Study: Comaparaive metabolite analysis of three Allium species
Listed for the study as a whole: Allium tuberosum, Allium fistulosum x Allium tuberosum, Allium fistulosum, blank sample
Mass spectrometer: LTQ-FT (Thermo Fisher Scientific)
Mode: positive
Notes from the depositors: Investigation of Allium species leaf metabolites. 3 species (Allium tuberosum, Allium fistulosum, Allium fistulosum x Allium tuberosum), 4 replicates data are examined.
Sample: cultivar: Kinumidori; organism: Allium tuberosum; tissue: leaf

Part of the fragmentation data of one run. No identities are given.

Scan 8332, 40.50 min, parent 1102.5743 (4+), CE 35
- 485.2807|2165
- 486.2913|2491
- 607.3287|1006
- 647.3566|2066
- 648.3989|2348
- 665.3224|7206
- 666.3146|9999
- 892.4801|982
- 1044.4065|2727
- 1084.5535|4101

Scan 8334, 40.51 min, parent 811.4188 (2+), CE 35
- 665.7736|1119
- 680.0681|7499
- 681.0056|1433
- 722.5688|1940
- 736.3452|7309
- 737.0182|9999
- 787.8860|1604
- 788.6910|2417
- 1164.5374|2464
- 1165.5468|1540

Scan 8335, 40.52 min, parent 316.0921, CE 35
- 186.0584|1966
- 261.0533|7182
- 269.8146|2780
- 273.2335|5454
- 278.9885|3371
- 280.2567|3513
- 288.1148|1972
- 297.2048|5424
- 298.2777|9999
- 308.3111|3337

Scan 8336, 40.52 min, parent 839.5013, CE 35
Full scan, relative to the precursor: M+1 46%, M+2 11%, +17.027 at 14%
- 503.4919|309
- 521.5597|493
- 539.5682|291
- 559.1584|472
- 595.5170|1517
- 613.4363|9999
- 803.6534|242
- 810.6993|894
- 811.5566|763
- 821.5355|1537

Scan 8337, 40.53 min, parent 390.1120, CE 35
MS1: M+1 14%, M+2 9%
- 270.0424|2512
- 284.1578|1787
- 308.0099|9999
- 321.7639|2946
- 345.9524|2800
- 347.0009|1825
- 349.3348|1925
- 371.2284|2688
- 372.2079|3703
- 381.0560|2605

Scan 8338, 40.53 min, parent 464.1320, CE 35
- 194.1219|2269
- 195.0982|5454
- 209.1438|5419
- 325.3173|2311
- 377.8322|2993
- 379.1073|3386
- 384.3139|2544
- 423.0476|3510
- 445.6843|9999
- 446.5057|6689

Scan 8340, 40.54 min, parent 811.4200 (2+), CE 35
- 665.7782|1415
- 666.4922|1529
- 680.0946|7831
- 681.0121|1936
- 722.6694|2147
- 736.2802|9320
- 737.0657|9999
- 788.1575|2890
- 1164.5472|2839
- 1165.5605|1454

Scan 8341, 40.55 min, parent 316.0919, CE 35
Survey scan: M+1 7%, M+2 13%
- 254.9737|1803
- 260.9278|9999
- 273.0052|3520
- 288.2039|2429
- 293.7400|2505
- 297.1905|5971
- 297.8505|2319
- 300.8348|3015
- 306.8915|5732
- 307.9123|2258

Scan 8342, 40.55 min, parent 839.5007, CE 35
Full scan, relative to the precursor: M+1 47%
- 521.5366|445
- 539.3356|415
- 559.4295|290
- 595.4953|1572
- 611.4144|280
- 613.4633|9999
- 810.4921|524
- 811.1241|997
- 821.4434|1416

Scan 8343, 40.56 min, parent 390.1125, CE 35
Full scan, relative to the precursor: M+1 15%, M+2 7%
- 165.0931|3571
- 308.0445|9999
- 321.7167|1843
- 346.8262|2468
- 349.1733|2123
- 362.3689|2561
- 371.3336|2661
- 372.1981|5546
- 375.9406|2551
- 381.1200|1763

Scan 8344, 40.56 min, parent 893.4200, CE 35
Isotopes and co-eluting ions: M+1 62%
- 333.2482|1222
- 335.3528|622
- 355.1607|666
- 449.3250|545
- 517.3951|223
- 555.2537|296
- 597.2186|620
- 613.5855|210
- 615.0771|9999
- 633.1053|2046

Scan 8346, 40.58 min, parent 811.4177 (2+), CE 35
- 666.0977|2347
- 680.1261|8925
- 681.0980|1514
- 722.6661|2337
- 736.3793|9999
- 737.0627|9726
- 787.9046|2236
- 1065.5366|1496
- 1164.5870|2627
- 1165.5366|1714

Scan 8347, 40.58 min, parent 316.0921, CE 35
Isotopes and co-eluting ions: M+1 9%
- 135.1580|1784
- 261.0044|9999
- 275.0184|2163
- 279.0660|4025
- 283.1443|1886
- 293.0997|1733
- 297.7635|7377
- 307.1000|2229
- 307.7182|1348
- 308.3712|1302

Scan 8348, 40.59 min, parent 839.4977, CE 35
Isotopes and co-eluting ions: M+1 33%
- 503.4208|262
- 521.4825|424
- 539.5256|360
- 559.2267|603
- 595.5818|1874
- 613.5090|9999
- 803.4260|256
- 810.6907|506
- 811.5362|622
- 821.4348|1736

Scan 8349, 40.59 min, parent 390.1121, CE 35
- 164.1422|4328
- 165.0892|3432
- 308.0123|9999
- 330.6992|2292
- 348.9952|2069
- 362.2859|2602
- 370.0202|2400
- 371.4550|8593
- 372.3957|5048
- 380.8238|4973

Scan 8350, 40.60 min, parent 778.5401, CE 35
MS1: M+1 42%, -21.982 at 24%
- 500.4088|7655
- 518.1995|9999
- 522.4438|2369
- 705.7913|4460
- 738.0261|3471
- 748.3694|2946
- 759.6225|5268
- 760.5150|2181
- 761.2919|4719
- 762.2209|2741

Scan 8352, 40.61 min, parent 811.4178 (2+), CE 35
- 666.0878|1228
- 680.0805|4848
- 680.9935|892
- 722.6465|1399
- 736.5916|9999
- 737.4672|1279
- 788.1287|1950
- 793.2349|812
- 1164.5459|1357
- 1165.5825|1031

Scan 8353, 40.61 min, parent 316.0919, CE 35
- 106.1160|2976
- 231.1053|3056
- 259.1428|3112
- 260.9863|9999
- 269.1481|3652
- 273.2975|7421
- 279.1189|4448
- 288.2073|3049
- 298.1358|5688
- 301.3553|3403

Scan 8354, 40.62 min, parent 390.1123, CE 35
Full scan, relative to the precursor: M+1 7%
- 137.0754|979
- 164.0927|1090
- 165.0506|2090
- 250.9975|994
- 307.9738|9999
- 322.1781|2717
- 344.1927|1085
- 347.2551|1133
- 349.1483|1164
- 374.8734|2824

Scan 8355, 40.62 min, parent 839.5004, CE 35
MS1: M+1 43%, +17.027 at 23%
- 503.4541|260
- 521.4210|494
- 539.4921|350
- 559.2751|685
- 595.5438|1715
- 613.4817|9999
- 729.3684|244
- 803.4536|288
- 811.0630|1052
- 821.3867|1418

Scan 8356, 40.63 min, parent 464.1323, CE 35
- 195.1369|9877
- 209.0400|7548
- 211.0576|2250
- 309.1915|1953
- 382.9410|2846
- 418.1515|1932
- 422.2043|2459
- 445.3817|9999
- 446.3641|6274
- 454.6643|2510

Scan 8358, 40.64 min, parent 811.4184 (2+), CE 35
- 666.0989|1775
- 679.8290|3757
- 680.5121|4489
- 722.6381|2012
- 736.3060|7695
- 737.0210|9999
- 788.2255|2265
- 1065.4905|1198
- 1164.5210|2466
- 1165.5808|1715

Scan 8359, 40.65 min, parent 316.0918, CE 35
- 249.9965|1374
- 260.1714|2737
- 261.0148|9999
- 274.8594|1792
- 278.9852|1771
- 287.1683|3877
- 288.1244|2344
- 297.3061|3396
- 298.0196|1941
- 304.3195|2176

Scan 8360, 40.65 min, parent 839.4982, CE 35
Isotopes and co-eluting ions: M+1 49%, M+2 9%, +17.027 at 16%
- 503.3115|315
- 521.3997|341
- 539.4485|405
- 558.9540|347
- 595.4647|1731
- 613.4961|9999
- 803.2009|280
- 810.4233|427
- 811.1883|856
- 821.4038|1725

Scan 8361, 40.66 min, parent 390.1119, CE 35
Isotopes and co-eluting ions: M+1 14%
- 137.1342|2112
- 307.8846|9999
- 322.0474|2095
- 335.2700|2206
- 354.1092|2066
- 360.4265|2839
- 371.3596|2221
- 372.2907|6533
- 375.1286|3640
- 376.0310|2580

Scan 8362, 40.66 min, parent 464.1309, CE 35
- 195.1229|5351
- 209.1271|4226
- 210.0757|2702
- 418.2492|3244
- 428.1485|3278
- 440.8398|4084
- 445.4425|9999
- 446.3961|7363
- 448.9372|2396
- 455.0022|2402

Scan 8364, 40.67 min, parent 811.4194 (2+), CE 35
- 666.0330|2064
- 680.1215|9706
- 722.6499|1952
- 736.3174|9999
- 736.9351|8822
- 737.5517|2854
- 788.1852|3225
- 793.2319|1512
- 1164.5706|3152
- 1165.6074|2008

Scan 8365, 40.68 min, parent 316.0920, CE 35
- 180.9063|2566
- 250.1572|4094
- 251.7638|4594
- 261.0281|9999
- 272.3166|2480
- 273.1158|7231
- 274.8655|4055
- 287.1557|2993
- 288.2479|4497
- 298.2850|4848

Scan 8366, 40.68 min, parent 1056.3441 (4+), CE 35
- 660.9214|4094
- 789.2151|4502
- 911.0940|4353
- 964.5236|9594
- 979.4343|3464
- 1193.6279|5527
- 1194.3972|4404
- 1252.0573|3603
- 1272.1472|9999
- 1301.0981|4216

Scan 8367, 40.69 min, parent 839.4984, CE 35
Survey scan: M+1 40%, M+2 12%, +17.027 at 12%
- 503.3643|276
- 521.4738|459
- 539.5200|378
- 559.3876|290
- 595.4568|1712
- 613.5519|9999
- 785.3847|271
- 810.7709|834
- 811.4153|351
- 821.4193|1388
